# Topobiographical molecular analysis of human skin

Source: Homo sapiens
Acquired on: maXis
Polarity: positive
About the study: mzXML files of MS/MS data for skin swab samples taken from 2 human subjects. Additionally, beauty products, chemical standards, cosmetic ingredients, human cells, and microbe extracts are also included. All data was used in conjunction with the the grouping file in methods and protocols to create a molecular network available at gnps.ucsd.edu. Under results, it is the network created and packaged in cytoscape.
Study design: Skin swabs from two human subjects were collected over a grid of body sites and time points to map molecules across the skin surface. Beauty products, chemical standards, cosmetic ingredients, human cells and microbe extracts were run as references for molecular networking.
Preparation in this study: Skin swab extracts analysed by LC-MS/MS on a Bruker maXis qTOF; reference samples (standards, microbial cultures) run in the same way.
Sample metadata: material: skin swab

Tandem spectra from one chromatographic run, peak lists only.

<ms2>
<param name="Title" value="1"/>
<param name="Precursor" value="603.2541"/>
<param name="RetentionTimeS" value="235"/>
<mz>133.097 145.100 151.150 254.117 261.108 261.138 265.176 297.168 365.136 365.198 366.140 366.197 367.236 468.276</mz>
<RelativeIntensity>788 822 753 753 1233 753 925 856 10000 822 3528 753 753 891</RelativeIntensity>
</ms2>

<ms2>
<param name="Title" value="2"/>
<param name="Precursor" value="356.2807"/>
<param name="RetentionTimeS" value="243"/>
<mz>118.085 123.118 137.060 163.080 173.138 179.150 197.022 197.076 210.119 245.102 259.114 259.140 331.056 356.278</mz>
<RelativeIntensity>542 500 521 1146 604 500 542 479 458 479 542 562 729 10000</RelativeIntensity>
</ms2>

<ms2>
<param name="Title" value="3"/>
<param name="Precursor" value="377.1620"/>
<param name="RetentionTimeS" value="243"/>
<mz>99.045 179.004 197.013 197.086 206.084 215.026 215.178 250.111 258.100 259.102 277.069 295.086 331.217 375.168</mz>
<RelativeIntensity>546 808 677 633 1005 611 546 546 10000 524 1092 939 611 633</RelativeIntensity>
</ms2>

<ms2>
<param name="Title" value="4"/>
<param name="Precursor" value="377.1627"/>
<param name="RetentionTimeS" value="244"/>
<mz>105.035 119.069 141.112 163.073 182.996 197.011 197.083 258.103 259.104 260.099 277.074 311.191 313.093 330.152</mz>
<RelativeIntensity>1007 586 656 586 703 890 562 10000 1194 609 703 656 867 562</RelativeIntensity>
</ms2>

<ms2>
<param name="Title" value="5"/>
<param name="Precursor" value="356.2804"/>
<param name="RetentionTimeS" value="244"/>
<mz>125.099 155.101 230.993 235.090 237.186 240.122 246.121 256.226 258.101 312.030 338.235 353.223 354.229 356.280</mz>
<RelativeIntensity>550 526 526 550 574 550 526 550 1100 574 526 814 981 10000</RelativeIntensity>
</ms2>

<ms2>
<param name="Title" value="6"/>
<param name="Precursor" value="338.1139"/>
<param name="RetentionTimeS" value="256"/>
<mz>149.133 161.065 167.109 172.994 223.128 262.112 265.147 268.127 279.161 293.176 319.172 319.239 319.285 331.219</mz>
<RelativeIntensity>7500 6387 5552 7222 6944 6109 6387 7222 5552 6387 6109 10000 5552 5552</RelativeIntensity>
</ms2>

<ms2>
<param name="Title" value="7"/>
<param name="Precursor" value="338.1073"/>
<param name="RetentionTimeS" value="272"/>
<mz>105.038 126.983 127.110 141.961 165.095 167.124 179.104 247.058 261.086 277.079 297.039 313.201 316.181 338.106</mz>
<RelativeIntensity>1358 1543 1543 1296 1296 1728 1235 1482 1235 1420 1420 1296 1358 10000</RelativeIntensity>
</ms2>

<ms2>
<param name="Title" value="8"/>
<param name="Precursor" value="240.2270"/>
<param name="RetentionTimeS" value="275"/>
<mz>101.062 105.032 113.059 123.041 163.076 164.080 165.084 165.123 169.057 198.973 203.072 203.177 221.081 223.205</mz>
<RelativeIntensity>2440 4940 1464 1281 10000 1220 1281 1464 1281 1220 1220 1464 1952 1281</RelativeIntensity>
</ms2>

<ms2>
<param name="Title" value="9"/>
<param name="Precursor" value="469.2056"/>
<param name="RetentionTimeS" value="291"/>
<mz>118.073 123.010 229.099 233.081 257.121 296.162 313.212 348.206 396.186 409.184 409.301 412.740 427.278 469.203</mz>
<RelativeIntensity>845 845 845 883 1287 919 845 845 845 1396 919 956 883 10000</RelativeIntensity>
</ms2>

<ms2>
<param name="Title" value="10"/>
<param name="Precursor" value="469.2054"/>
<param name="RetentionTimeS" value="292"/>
<mz>105.067 133.106 137.137 207.137 247.186 307.178 376.079 407.186 409.181 435.259 451.287 454.253 467.278 469.206</mz>
<RelativeIntensity>1049 741 710 803 803 803 803 771 1636 988 864 895 864 10000</RelativeIntensity>
</ms2>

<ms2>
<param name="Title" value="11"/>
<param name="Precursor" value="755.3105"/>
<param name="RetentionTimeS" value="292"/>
<mz>109.028 127.077 131.084 195.115 253.159 273.148 309.069 337.095 352.206 374.212 521.152 614.286 753.358 755.311</mz>
<RelativeIntensity>949 985 1350 1497 1606 912 912 1204 985 912 1277 1168 985 10000</RelativeIntensity>
</ms2>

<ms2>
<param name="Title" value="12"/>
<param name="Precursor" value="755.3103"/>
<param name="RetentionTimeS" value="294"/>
<mz>107.087 147.076 159.081 171.108 270.859 309.129 365.131 366.142 559.849 575.255 614.278 635.268 642.338 755.309</mz>
<RelativeIntensity>1328 979 944 909 979 909 1748 1084 1084 1049 1573 1294 1154 10000</RelativeIntensity>
</ms2>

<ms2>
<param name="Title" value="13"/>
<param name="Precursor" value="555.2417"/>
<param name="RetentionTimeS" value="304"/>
<mz>119.086 145.103 174.141 175.111 245.132 261.107 286.144 291.160 376.199 491.696 495.229 503.330 553.231 555.239</mz>
<RelativeIntensity>1000 1208 1042 1125 1000 1333 1042 1000 1042 1292 1125 1083 1083 10000</RelativeIntensity>
</ms2>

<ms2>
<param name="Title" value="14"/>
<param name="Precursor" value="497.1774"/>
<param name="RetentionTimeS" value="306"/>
<mz>113.099 119.090 125.094 187.151 219.169 223.131 233.164 247.145 303.194 306.669 322.252 323.223 445.288 497.178</mz>
<RelativeIntensity>760 837 912 989 837 875 912 837 798 760 912 1331 1445 10000</RelativeIntensity>
</ms2>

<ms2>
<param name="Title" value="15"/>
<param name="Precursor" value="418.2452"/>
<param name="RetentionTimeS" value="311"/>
<mz>101.060 111.044 119.085 120.090 129.055 201.111 255.160 383.219 401.217 402.220 403.226 415.214 415.244 418.244</mz>
<RelativeIntensity>291 550 1370 406 238 402 148 131 10000 2433 378 168 201 205</RelativeIntensity>
</ms2>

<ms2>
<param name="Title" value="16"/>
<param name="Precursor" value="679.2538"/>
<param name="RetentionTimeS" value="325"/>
<mz>147.121 237.118 327.189 337.102 338.107 365.135 365.228 366.139 367.140 369.743 399.074 429.718 434.069 677.343</mz>
<RelativeIntensity>660 636 636 5332 2372 10000 856 1956 685 636 636 685 660 660</RelativeIntensity>
</ms2>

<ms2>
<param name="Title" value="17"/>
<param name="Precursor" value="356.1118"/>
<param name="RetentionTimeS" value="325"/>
<mz>105.033 125.092 139.006 149.059 201.127 215.024 226.102 278.218 283.121 301.741 313.137 328.178 332.138 356.108</mz>
<RelativeIntensity>2729 815 780 10000 745 709 674 745 674 851 851 745 674 2554</RelativeIntensity>
</ms2>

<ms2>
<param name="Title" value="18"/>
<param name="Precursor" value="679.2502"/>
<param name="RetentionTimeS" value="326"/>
<mz>148.119 214.124 232.145 238.163 255.027 323.212 337.103 356.221 365.135 366.136 367.136 447.889 523.305 643.416</mz>
<RelativeIntensity>1127 1055 873 982 836 836 6401 836 10000 4326 1200 873 836 873</RelativeIntensity>
</ms2>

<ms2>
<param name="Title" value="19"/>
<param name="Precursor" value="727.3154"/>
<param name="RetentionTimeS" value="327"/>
<mz>107.050 119.088 129.070 135.121 226.175 244.104 337.104 338.105 467.261 512.960 558.293 646.325 647.319 727.314</mz>
<RelativeIntensity>668 901 668 814 1075 698 5376 1890 872 727 727 2006 814 10000</RelativeIntensity>
</ms2>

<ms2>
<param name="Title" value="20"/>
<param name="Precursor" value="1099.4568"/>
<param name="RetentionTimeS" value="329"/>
<mz>184.125 202.090 217.116 219.122 247.147 319.189 417.244 620.288 679.316 861.372 919.384 920.398 979.417 1099.452</mz>
<RelativeIntensity>938 972 972 1007 1042 972 1666 972 1111 1146 1007 1146 1146 10000</RelativeIntensity>
</ms2>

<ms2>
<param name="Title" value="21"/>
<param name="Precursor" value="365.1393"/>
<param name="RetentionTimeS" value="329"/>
<mz>129.021 135.116 156.996 201.111 203.022 209.020 243.095 267.167 275.093 319.236 329.134 329.653 363.225 365.136</mz>
<RelativeIntensity>679 625 652 652 652 679 1033 652 1250 707 625 815 761 10000</RelativeIntensity>
</ms2>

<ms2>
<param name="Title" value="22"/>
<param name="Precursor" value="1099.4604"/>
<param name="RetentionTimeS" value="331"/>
<mz>91.056 231.137 397.192 417.249 477.269 559.258 679.316 740.314 799.340 800.346 860.370 920.388 980.428 1099.462</mz>
<RelativeIntensity>1915 1532 1362 1320 1830 1404 1532 1532 1532 1575 2256 1532 1362 10000</RelativeIntensity>
</ms2>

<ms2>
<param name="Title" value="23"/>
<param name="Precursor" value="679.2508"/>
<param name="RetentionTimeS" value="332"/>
<mz>129.088 183.125 217.125 229.145 267.122 273.190 337.105 338.107 365.136 366.136 375.231 676.367 677.370 677.443</mz>
<RelativeIntensity>688 663 612 842 638 587 10000 2524 8877 2347 663 893 816 867</RelativeIntensity>
</ms2>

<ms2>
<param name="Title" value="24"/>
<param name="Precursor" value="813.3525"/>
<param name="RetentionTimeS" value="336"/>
<mz>130.071 133.065 143.084 163.014 171.118 181.104 251.177 289.192 513.249 525.236 633.288 634.316 753.336 813.355</mz>
<RelativeIntensity>989 1027 2357 1216 1064 989 1103 1027 1179 1216 1027 1216 1027 10000</RelativeIntensity>
</ms2>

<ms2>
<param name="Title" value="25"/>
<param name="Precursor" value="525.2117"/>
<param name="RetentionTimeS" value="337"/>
<mz>105.033 187.145 192.120 199.189 244.163 261.154 305.100 311.184 334.908 367.164 409.124 504.337 510.320 525.209</mz>
<RelativeIntensity>709 425 514 479 461 461 461 479 461 461 638 461 443 10000</RelativeIntensity>
</ms2>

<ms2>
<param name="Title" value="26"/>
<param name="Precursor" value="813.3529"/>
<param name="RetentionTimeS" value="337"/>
<mz>119.049 123.079 129.073 146.113 169.103 184.123 251.179 261.035 305.128 312.200 622.870 793.436 810.429 813.346</mz>
<RelativeIntensity>885 787 1377 754 885 787 2852 918 853 1049 820 984 1311 10000</RelativeIntensity>
</ms2>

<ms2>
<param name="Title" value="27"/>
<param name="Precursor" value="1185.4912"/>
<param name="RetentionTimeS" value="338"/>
<mz>117.072 171.115 181.103 217.101 705.327 825.356 826.370 885.384 945.404 1005.422 1006.424 1065.440 1181.541 1185.492</mz>
<RelativeIntensity>1383 1489 1489 1312 1348 1666 1418 1312 1702 1951 1666 1880 1489 10000</RelativeIntensity>
</ms2>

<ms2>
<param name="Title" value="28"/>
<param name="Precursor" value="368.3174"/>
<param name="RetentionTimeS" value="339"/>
<mz>106.087 147.122 179.141 233.267 267.157 307.263 308.268 321.246 330.954 333.251 351.253 365.134 366.140 368.316</mz>
<RelativeIntensity>512 140 311 155 207 2174 248 171 129 129 274 197 559 10000</RelativeIntensity>
</ms2>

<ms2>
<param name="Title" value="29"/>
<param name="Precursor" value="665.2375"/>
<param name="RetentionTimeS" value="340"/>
<mz>106.071 149.038 159.030 193.976 227.177 337.105 338.108 351.119 351.184 352.122 408.196 631.654 645.532 663.371</mz>
<RelativeIntensity>839 874 1014 839 769 5522 1888 10000 1154 2343 874 909 1014 804</RelativeIntensity>
</ms2>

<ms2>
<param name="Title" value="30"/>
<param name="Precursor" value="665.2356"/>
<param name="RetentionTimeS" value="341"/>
<mz>95.082 125.060 182.030 201.108 242.045 303.193 334.198 337.104 338.104 351.121 352.128 353.120 605.101 607.088</mz>
<RelativeIntensity>638 688 1403 612 638 638 714 3801 1276 10000 2627 1479 816 714</RelativeIntensity>
</ms2>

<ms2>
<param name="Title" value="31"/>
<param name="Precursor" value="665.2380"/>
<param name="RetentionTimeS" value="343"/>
<mz>123.123 200.119 206.129 281.058 337.106 338.109 351.120 352.127 409.257 467.282 532.212 548.322 624.311 634.651</mz>
<RelativeIntensity>903 872 717 903 7759 1495 10000 2461 717 810 748 717 717 748</RelativeIntensity>
</ms2>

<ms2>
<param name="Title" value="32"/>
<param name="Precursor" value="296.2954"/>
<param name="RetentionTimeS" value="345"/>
<mz>109.105 111.080 112.038 125.130 127.146 163.075 166.092 181.158 195.141 203.940 237.146 239.236 294.204 296.295</mz>
<RelativeIntensity>507 553 645 553 507 530 530 530 692 622 530 829 2373 10000</RelativeIntensity>
</ms2>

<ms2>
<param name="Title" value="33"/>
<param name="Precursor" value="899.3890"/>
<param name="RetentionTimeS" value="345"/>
<mz>119.079 129.071 145.099 161.128 169.101 209.129 278.203 279.200 296.299 316.182 422.338 457.249 897.550 899.387</mz>
<RelativeIntensity>1021 1234 1234 979 1191 1021 1532 1021 1362 1660 1064 1277 1149 10000</RelativeIntensity>
</ms2>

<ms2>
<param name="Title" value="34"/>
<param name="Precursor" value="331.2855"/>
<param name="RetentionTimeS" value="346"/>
<mz>105.032 107.038 149.061 150.066 169.963 174.110 175.111 179.042 231.204 275.037 285.031 305.097 313.272 322.187</mz>
<RelativeIntensity>3186 490 10000 1359 535 601 557 468 468 468 535 490 1069 490</RelativeIntensity>
</ms2>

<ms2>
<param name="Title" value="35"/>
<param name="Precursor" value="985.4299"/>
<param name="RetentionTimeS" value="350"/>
<mz>121.108 141.072 219.114 275.176 303.211 341.247 363.233 381.236 565.273 599.246 685.311 921.993 981.499 985.424</mz>
<RelativeIntensity>1088 1046 1046 1715 2343 1046 1339 1088 1255 1046 1213 1130 1381 10000</RelativeIntensity>
</ms2>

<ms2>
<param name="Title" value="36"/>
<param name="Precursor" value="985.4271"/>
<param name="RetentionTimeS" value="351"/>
<mz>91.053 108.091 143.086 172.123 249.162 275.181 363.231 371.175 625.298 685.308 745.349 781.402 866.383 985.424</mz>
<RelativeIntensity>1074 1074 1777 1116 1694 1033 2190 1116 1240 1447 2148 1074 1116 10000</RelativeIntensity>
</ms2>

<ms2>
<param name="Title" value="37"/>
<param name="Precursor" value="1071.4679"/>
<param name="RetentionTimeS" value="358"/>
<mz>155.088 167.086 169.099 223.146 224.842 266.145 329.218 389.246 449.267 712.335 952.415 1067.518 1068.504 1071.458</mz>
<RelativeIntensity>1354 1459 1042 1180 938 903 1354 1007 1077 1111 1180 1250 1771 10000</RelativeIntensity>
</ms2>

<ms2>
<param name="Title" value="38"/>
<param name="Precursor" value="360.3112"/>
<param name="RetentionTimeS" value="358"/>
<mz>105.033 106.038 163.075 164.080 181.062 278.122 283.292 319.232 324.300 327.160 340.198 340.344 342.302 343.302</mz>
<RelativeIntensity>2988 1265 10000 1063 661 776 661 661 776 718 661 718 1235 1092</RelativeIntensity>
</ms2>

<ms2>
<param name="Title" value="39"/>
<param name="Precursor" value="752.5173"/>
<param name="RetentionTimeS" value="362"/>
<mz>105.070 119.087 129.068 137.130 147.080 247.207 350.264 363.280 365.135 366.136 604.279 735.348 735.493 752.515</mz>
<RelativeIntensity>855 822 822 822 1250 1184 822 822 3420 888 855 855 1842 10000</RelativeIntensity>
</ms2>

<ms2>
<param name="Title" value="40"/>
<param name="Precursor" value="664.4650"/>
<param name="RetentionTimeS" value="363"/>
<mz>105.036 155.088 163.078 184.068 321.107 330.162 362.133 365.135 366.139 367.140 371.106 493.743 648.447 664.464</mz>
<RelativeIntensity>441 249 307 354 374 259 441 10000 2222 335 268 335 345 1332</RelativeIntensity>
</ms2>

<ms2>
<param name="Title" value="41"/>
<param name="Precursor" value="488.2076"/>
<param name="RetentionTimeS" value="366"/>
<mz>105.034 123.043 163.075 177.092 257.068 275.083 276.089 317.133 318.136 319.135 338.043 379.107 385.111 457.175</mz>
<RelativeIntensity>1058 292 612 1134 522 626 376 10000 960 515 731 390 696 2241</RelativeIntensity>
</ms2>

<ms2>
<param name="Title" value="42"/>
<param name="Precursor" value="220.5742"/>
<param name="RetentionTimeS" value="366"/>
<mz>105.033 105.054 117.000 136.086 151.987 160.990 163.077 179.000 197.011 200.059 209.065 215.022 216.027 218.069</mz>
<RelativeIntensity>5845 1021 1021 880 2324 2852 3240 1584 2429 1338 10000 2148 1232 1514</RelativeIntensity>
</ms2>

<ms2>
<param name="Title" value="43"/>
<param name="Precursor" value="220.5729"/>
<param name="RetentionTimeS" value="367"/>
<mz>105.033 116.998 118.008 132.973 160.990 163.075 179.003 197.012 200.061 209.063 210.065 215.023 218.073 218.106</mz>
<RelativeIntensity>8018 891 850 891 1377 5508 3523 4250 2146 10000 1012 1335 2957 931</RelativeIntensity>
</ms2>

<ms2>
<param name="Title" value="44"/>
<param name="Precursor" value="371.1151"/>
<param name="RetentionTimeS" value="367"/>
<mz>105.034 106.037 163.075 164.077 212.983 235.008 253.014 293.034 294.034 309.102 310.094 311.060 369.116 371.115</mz>
<RelativeIntensity>10000 853 7373 743 619 591 605 1251 591 660 688 591 963 7192</RelativeIntensity>
</ms2>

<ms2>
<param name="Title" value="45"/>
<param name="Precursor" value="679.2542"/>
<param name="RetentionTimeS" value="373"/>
<mz>137.097 292.855 295.171 295.218 307.181 337.105 337.202 338.109 365.136 366.139 366.265 367.137 368.139 421.776</mz>
<RelativeIntensity>278 278 290 350 326 3538 483 1196 10000 2632 399 664 350 374</RelativeIntensity>
</ms2>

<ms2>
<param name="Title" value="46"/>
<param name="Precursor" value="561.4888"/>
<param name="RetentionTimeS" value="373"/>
<mz>109.103 111.053 147.114 201.116 301.223 309.205 312.145 322.233 365.139 373.066 476.251 519.007 538.196 561.487</mz>
<RelativeIntensity>1214 607 580 607 686 686 712 660 634 686 580 818 607 10000</RelativeIntensity>
</ms2>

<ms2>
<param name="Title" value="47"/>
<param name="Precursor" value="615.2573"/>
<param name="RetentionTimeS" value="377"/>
<mz>175.930 227.199 228.204 301.142 337.104 337.225 338.108 339.117 593.976 595.406 596.412 597.418 598.421 599.428</mz>
<RelativeIntensity>294 3083 555 784 10000 349 1644 555 370 327 403 1852 991 327</RelativeIntensity>
</ms2>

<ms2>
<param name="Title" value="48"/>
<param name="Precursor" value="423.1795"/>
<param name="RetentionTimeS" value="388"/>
<mz>105.066 133.099 161.048 164.082 208.092 209.969 279.231 282.292 360.300 383.172 420.284 421.280 421.346 423.178</mz>
<RelativeIntensity>731 731 818 702 673 673 702 702 673 673 2720 1345 1082 10000</RelativeIntensity>
</ms2>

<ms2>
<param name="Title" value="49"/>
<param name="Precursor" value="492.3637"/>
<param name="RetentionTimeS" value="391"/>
<mz>221.140 296.696 301.216 386.788 392.753 393.255 483.850 484.347 484.846 486.332 486.835 489.368 490.305 492.365</mz>
<RelativeIntensity>2185 862 862 1261 862 892 10000 5630 1447 1230 1570 892 1230 5322</RelativeIntensity>
</ms2>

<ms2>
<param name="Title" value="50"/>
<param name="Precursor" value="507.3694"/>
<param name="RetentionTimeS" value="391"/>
<mz>133.085 239.146 407.339 408.348 424.366 425.366 429.318 430.324 498.853 499.360 504.311 505.357 505.864 507.376</mz>
<RelativeIntensity>671 598 904 510 1531 714 10000 1691 1210 612 554 539 1006 1239</RelativeIntensity>
</ms2>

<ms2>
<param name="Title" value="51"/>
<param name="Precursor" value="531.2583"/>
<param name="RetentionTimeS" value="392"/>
<mz>142.940 178.110 210.122 213.069 216.051 342.232 364.262 393.212 397.299 495.374 511.034 513.252 521.855 531.259</mz>
<RelativeIntensity>710 528 528 419 565 437 528 455 437 437 492 455 474 10000</RelativeIntensity>
</ms2>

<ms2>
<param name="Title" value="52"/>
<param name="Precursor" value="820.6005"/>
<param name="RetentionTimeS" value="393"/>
<mz>117.096 133.085 177.113 221.138 258.254 353.216 534.044 581.597 803.565 804.569 817.498 817.597 818.584 820.598</mz>
<RelativeIntensity>669 577 1003 881 501 471 456 562 1475 745 577 1277 517 10000</RelativeIntensity>
</ms2>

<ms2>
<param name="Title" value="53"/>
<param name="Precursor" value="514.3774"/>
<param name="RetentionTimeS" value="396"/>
<mz>102.069 133.087 414.765 415.263 495.383 497.353 505.862 506.366 506.869 508.340 508.842 509.343 512.415 514.376</mz>
<RelativeIntensity>901 1213 953 849 1022 815 6431 3015 2148 2859 1230 936 1577 10000</RelativeIntensity>
</ms2>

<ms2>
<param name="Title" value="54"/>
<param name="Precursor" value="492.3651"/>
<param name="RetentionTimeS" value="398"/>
<mz>133.085 221.140 265.164 327.210 384.235 392.749 395.225 483.849 484.353 484.854 486.326 486.825 490.325 492.362</mz>
<RelativeIntensity>2534 1123 1013 947 1807 1763 991 8350 2158 1212 3171 1542 1013 10000</RelativeIntensity>
</ms2>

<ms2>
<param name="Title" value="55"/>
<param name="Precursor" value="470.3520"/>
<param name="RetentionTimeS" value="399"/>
<mz>133.086 283.176 362.221 370.736 373.213 451.363 452.365 461.837 462.338 462.838 464.316 465.307 468.390 470.350</mz>
<RelativeIntensity>748 465 494 712 443 6948 2406 2246 2166 567 1287 480 10000 1926</RelativeIntensity>
</ms2>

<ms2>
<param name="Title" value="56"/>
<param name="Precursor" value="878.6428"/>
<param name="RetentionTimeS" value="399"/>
<mz>131.070 133.085 177.107 189.048 219.119 267.086 400.949 435.267 441.282 573.356 861.624 862.619 874.533 878.639</mz>
<RelativeIntensity>256 256 360 247 218 228 228 247 237 256 1053 721 285 10000</RelativeIntensity>
</ms2>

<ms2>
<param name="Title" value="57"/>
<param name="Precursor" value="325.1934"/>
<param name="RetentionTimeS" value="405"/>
<mz>142.131 146.970 149.062 199.021 238.145 241.887 257.076 260.877 265.256 267.229 269.127 285.276 300.199 303.304</mz>
<RelativeIntensity>1880 2079 2079 1880 2178 1981 2377 2079 1981 2079 1981 10000 1981 2475</RelativeIntensity>
</ms2>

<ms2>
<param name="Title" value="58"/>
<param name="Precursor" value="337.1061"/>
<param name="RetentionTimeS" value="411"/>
<mz>100.992 105.037 151.066 179.183 189.117 214.194 222.971 223.039 226.147 270.192 303.238 311.194 335.272 337.105</mz>
<RelativeIntensity>341 376 430 448 430 358 376 341 555 448 412 341 412 10000</RelativeIntensity>
</ms2>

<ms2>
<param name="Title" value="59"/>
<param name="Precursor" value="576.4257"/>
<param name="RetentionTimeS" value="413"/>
<mz>134.090 177.120 185.116 187.156 199.127 337.101 365.139 381.205 395.363 412.291 413.378 414.386 534.350 568.387</mz>
<RelativeIntensity>4034 4384 4034 4034 4913 7019 4209 4913 10000 4209 5087 6841 4913 4738</RelativeIntensity>
</ms2>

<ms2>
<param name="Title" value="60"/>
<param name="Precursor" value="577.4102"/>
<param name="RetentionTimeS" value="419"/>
<mz>97.068 107.048 247.089 267.160 285.168 303.181 304.189 397.347 398.352 415.365 496.380 513.385 575.414 577.411</mz>
<RelativeIntensity>867 1455 959 1022 929 1238 1083 8760 2136 1858 1022 959 10000 1578</RelativeIntensity>
</ms2>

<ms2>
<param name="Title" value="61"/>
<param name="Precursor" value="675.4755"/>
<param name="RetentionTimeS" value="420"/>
<mz>99.047 133.087 163.072 234.143 240.165 337.103 365.138 366.138 451.321 456.323 615.440 673.341 673.440 675.485</mz>
<RelativeIntensity>852 1407 1260 852 926 4778 10000 2482 889 1260 1371 889 1037 6187</RelativeIntensity>
</ms2>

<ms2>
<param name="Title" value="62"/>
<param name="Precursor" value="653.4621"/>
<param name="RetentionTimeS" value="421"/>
<mz>102.067 133.088 134.092 146.096 199.119 221.137 337.105 338.108 339.110 365.133 366.141 482.197 651.406 653.463</mz>
<RelativeIntensity>619 619 734 573 619 573 10000 2751 1009 780 872 573 734 4954</RelativeIntensity>
</ms2>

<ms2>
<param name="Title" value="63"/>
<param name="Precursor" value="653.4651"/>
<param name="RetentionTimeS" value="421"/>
<mz>116.085 141.112 161.045 199.127 321.110 337.104 338.108 365.136 412.498 633.430 645.875 647.926 651.429 653.460</mz>
<RelativeIntensity>676 606 629 699 606 10000 3450 746 629 652 816 652 862 5825</RelativeIntensity>
</ms2>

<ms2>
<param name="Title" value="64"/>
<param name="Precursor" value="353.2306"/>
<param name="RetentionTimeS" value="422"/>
<mz>131.088 151.096 152.096 236.106 237.189 271.265 296.293 327.009 331.299 333.244 334.306 335.298 346.072 351.290</mz>
<RelativeIntensity>2059 10000 3040 2255 1863 2157 1960 1960 2844 2059 3137 5000 2354 2157</RelativeIntensity>
</ms2>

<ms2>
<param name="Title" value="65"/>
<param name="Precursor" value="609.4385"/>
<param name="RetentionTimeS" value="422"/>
<mz>133.088 144.106 158.998 159.123 163.079 177.113 221.117 370.137 395.365 396.373 447.385 600.915 601.925 609.434</mz>
<RelativeIntensity>4275 686 1003 686 2269 1108 1399 871 7046 2480 792 1820 1029 10000</RelativeIntensity>
</ms2>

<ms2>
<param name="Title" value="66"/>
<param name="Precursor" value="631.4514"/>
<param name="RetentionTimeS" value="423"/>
<mz>167.109 185.100 187.107 243.099 261.108 337.105 409.124 411.128 507.199 509.205 629.235 629.386 629.422 631.444</mz>
<RelativeIntensity>513 494 589 608 1978 779 3518 703 1368 646 10000 551 817 1978</RelativeIntensity>
</ms2>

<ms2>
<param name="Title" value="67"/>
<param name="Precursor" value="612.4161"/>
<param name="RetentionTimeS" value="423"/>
<mz>133.084 133.102 139.149 395.369 396.372 447.388 600.935 601.418 603.398 609.434 609.939 610.335 610.441 612.417</mz>
<RelativeIntensity>1127 1267 1655 7324 2113 1162 2360 1655 1162 10000 8979 1127 4824 5669</RelativeIntensity>
</ms2>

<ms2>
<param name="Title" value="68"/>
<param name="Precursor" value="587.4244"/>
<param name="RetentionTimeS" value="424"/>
<mz>102.066 113.133 221.141 338.114 411.354 461.331 570.308 578.906 579.412 580.409 581.390 582.437 585.374 587.423</mz>
<RelativeIntensity>701 588 679 724 814 814 634 950 2421 588 611 883 701 10000</RelativeIntensity>
</ms2>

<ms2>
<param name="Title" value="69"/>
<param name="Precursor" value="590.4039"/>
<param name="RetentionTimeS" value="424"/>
<mz>144.078 325.289 337.103 411.363 578.906 579.408 580.403 581.403 581.886 587.349 587.424 587.924 588.426 590.402</mz>
<RelativeIntensity>1438 1054 2365 1023 1725 2204 1119 1725 1342 1023 5241 10000 1086 7830</RelativeIntensity>
</ms2>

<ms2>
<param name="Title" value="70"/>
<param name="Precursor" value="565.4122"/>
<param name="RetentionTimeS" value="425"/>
<mz>124.081 133.086 241.134 284.005 487.362 488.367 556.896 557.397 557.893 558.894 559.377 559.878 560.374 565.409</mz>
<RelativeIntensity>714 1486 416 416 832 446 1575 1427 966 401 624 490 624 10000</RelativeIntensity>
</ms2>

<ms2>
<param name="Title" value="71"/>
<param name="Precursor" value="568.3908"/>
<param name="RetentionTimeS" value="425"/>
<mz>133.085 274.154 276.159 461.266 487.361 488.354 556.898 557.402 559.378 559.869 565.411 565.911 566.413 568.389</mz>
<RelativeIntensity>1421 888 939 1396 2793 1447 2310 1573 939 812 5713 8579 4619 10000</RelativeIntensity>
</ms2>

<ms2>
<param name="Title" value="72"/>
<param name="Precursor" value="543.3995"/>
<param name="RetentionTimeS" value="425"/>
<mz>127.072 133.086 204.150 256.119 289.160 295.695 327.769 428.779 534.883 535.380 535.879 537.354 537.858 543.397</mz>
<RelativeIntensity>341 635 341 341 352 364 352 364 3325 2280 799 646 470 10000</RelativeIntensity>
</ms2>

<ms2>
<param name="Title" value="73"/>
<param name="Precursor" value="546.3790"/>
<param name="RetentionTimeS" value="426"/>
<mz>133.085 177.110 328.257 337.103 527.377 534.883 535.383 535.886 537.363 538.381 543.396 543.899 544.398 546.378</mz>
<RelativeIntensity>1662 1013 1168 1662 961 3818 4726 1506 2701 1065 10000 9737 4752 9789</RelativeIntensity>
</ms2>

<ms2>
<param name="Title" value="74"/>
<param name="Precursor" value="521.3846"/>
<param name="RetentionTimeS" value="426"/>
<mz>133.086 177.114 265.159 270.705 330.216 349.778 414.765 512.870 513.371 513.463 513.870 515.349 515.848 521.385</mz>
<RelativeIntensity>1968 775 557 537 537 875 756 5903 5430 616 795 1849 636 10000</RelativeIntensity>
</ms2>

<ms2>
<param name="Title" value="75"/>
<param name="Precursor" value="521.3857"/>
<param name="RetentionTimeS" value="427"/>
<mz>102.068 133.087 177.116 221.139 330.238 414.763 417.236 512.871 513.375 513.876 514.374 515.348 515.851 521.384</mz>
<RelativeIntensity>731 696 491 526 508 562 392 4854 2185 919 375 1990 687 10000</RelativeIntensity>
</ms2>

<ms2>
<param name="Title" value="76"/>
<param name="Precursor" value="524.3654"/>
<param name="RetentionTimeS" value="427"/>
<mz>133.085 221.138 406.246 512.870 513.372 513.870 514.375 515.349 515.852 516.348 521.386 521.885 522.381 524.363</mz>
<RelativeIntensity>2206 988 1449 3762 4371 1743 1261 2983 3718 1261 5084 10000 2836 8950</RelativeIntensity>
</ms2>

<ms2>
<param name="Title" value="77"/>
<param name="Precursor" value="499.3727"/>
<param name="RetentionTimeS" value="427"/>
<mz>133.086 177.109 329.303 392.749 393.748 395.231 490.857 491.358 491.863 493.338 493.839 494.347 497.349 499.373</mz>
<RelativeIntensity>1033 516 457 1504 443 663 7432 5190 1962 2581 870 443 487 10000</RelativeIntensity>
</ms2>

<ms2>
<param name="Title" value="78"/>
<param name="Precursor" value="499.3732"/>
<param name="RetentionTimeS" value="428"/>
<mz>124.081 133.087 243.149 265.167 392.749 393.250 395.228 490.859 491.360 491.863 492.361 493.334 493.837 499.371</mz>
<RelativeIntensity>426 794 397 478 676 412 434 7910 4766 1014 500 3359 1456 10000</RelativeIntensity>
</ms2>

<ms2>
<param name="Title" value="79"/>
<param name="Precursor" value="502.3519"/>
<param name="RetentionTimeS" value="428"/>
<mz>133.086 188.105 221.138 285.280 289.163 490.858 491.359 491.858 493.336 493.837 499.370 499.871 500.371 502.351</mz>
<RelativeIntensity>3823 1580 1523 1495 1523 9051 7961 5086 9513 4942 9051 9025 4311 10000</RelativeIntensity>
</ms2>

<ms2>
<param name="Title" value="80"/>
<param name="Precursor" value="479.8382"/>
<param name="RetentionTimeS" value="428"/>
<mz>133.087 177.115 221.142 362.220 460.329 468.846 469.344 469.848 471.324 471.822 472.323 477.358 477.860 479.835</mz>
<RelativeIntensity>1862 1525 2000 1327 1248 9307 7329 2317 6636 4871 1267 7266 3445 10000</RelativeIntensity>
</ms2>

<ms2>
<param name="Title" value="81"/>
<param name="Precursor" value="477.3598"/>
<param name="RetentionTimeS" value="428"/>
<mz>111.076 117.090 124.080 133.087 232.126 285.276 362.221 460.328 468.843 469.348 469.842 471.323 471.827 477.359</mz>
<RelativeIntensity>585 599 585 613 742 670 599 556 10000 6147 1270 5005 1526 6934</RelativeIntensity>
</ms2>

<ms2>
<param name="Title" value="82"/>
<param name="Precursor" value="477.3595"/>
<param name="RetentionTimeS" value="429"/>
<mz>102.068 133.084 177.110 362.219 373.211 460.334 468.844 468.905 469.347 469.849 470.351 471.323 471.822 477.359</mz>
<RelativeIntensity>1316 1639 1063 1225 883 1009 10000 829 6812 1477 1189 5332 2378 5479</RelativeIntensity>
</ms2>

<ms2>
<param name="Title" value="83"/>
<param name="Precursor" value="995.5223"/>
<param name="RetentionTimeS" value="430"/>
<mz>111.045 177.091 201.113 273.169 377.196 401.216 473.275 577.305 601.324 777.406 801.425 802.427 977.509 978.515</mz>
<RelativeIntensity>2742 10000 5103 4695 5308 4170 3616 2769 4724 3704 3906 3179 3264 3032</RelativeIntensity>
</ms2>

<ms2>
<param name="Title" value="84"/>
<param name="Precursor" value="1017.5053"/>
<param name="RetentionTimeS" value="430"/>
<mz>105.036 111.044 177.091 201.112 273.169 377.198 441.208 641.314 695.362 745.335 799.396 895.469 1014.566 1017.503</mz>
<RelativeIntensity>621 436 1326 788 482 491 496 594 519 440 496 478 519 10000</RelativeIntensity>
</ms2>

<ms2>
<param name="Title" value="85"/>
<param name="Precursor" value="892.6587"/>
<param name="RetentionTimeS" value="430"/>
<mz>133.084 241.134 295.112 309.205 354.212 597.762 600.692 617.424 795.550 796.540 875.629 876.628 877.638 892.657</mz>
<RelativeIntensity>169 128 149 195 210 128 138 128 144 133 487 292 128 10000</RelativeIntensity>
</ms2>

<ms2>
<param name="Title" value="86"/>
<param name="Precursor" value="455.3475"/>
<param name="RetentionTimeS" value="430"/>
<mz>133.085 141.111 221.137 340.210 351.195 421.342 438.322 446.830 447.334 447.838 448.335 449.308 449.811 455.345</mz>
<RelativeIntensity>945 1725 1109 1437 924 1006 1786 10000 5234 1766 1191 6528 3572 5625</RelativeIntensity>
</ms2>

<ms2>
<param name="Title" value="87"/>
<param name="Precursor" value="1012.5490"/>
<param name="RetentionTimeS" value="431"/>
<mz>105.033 129.051 177.090 183.101 201.112 255.158 273.170 377.195 495.264 599.273 641.315 802.425 995.512 1012.547</mz>
<RelativeIntensity>2487 1761 10000 2383 2280 1917 3833 2539 2798 1865 2539 1865 2177 9946</RelativeIntensity>
</ms2>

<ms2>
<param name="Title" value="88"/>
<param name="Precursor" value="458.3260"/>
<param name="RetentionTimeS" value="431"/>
<mz>133.085 177.112 188.110 254.143 351.201 446.833 447.336 447.836 449.308 449.811 455.351 455.848 456.363 458.323</mz>
<RelativeIntensity>1758 1719 1758 1523 3125 3710 4179 4218 10000 9337 2734 2657 1523 6173</RelativeIntensity>
</ms2>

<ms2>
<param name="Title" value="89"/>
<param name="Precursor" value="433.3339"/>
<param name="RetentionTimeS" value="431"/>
<mz>199.021 251.115 318.197 329.186 333.186 381.312 416.304 417.333 424.821 425.324 425.811 427.293 427.797 431.363</mz>
<RelativeIntensity>1302 1188 3257 3794 1226 1265 1456 2184 8315 2605 2490 10000 2644 1302</RelativeIntensity>
</ms2>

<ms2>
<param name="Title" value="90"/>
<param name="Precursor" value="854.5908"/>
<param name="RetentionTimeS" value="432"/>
<mz>129.070 133.085 206.141 284.176 377.191 399.195 421.331 441.232 555.515 733.500 850.631 851.644 852.623 854.588</mz>
<RelativeIntensity>656 515 633 1054 843 1054 539 562 609 750 2015 1897 609 10000</RelativeIntensity>
</ms2>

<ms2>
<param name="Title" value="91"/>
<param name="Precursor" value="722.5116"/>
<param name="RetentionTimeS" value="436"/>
<mz>127.072 165.089 180.095 183.104 233.185 337.107 379.201 405.809 530.470 701.538 718.542 719.509 720.363 722.511</mz>
<RelativeIntensity>1121 981 1075 1121 1075 981 1121 1028 1028 1635 2384 1075 1448 10000</RelativeIntensity>
</ms2>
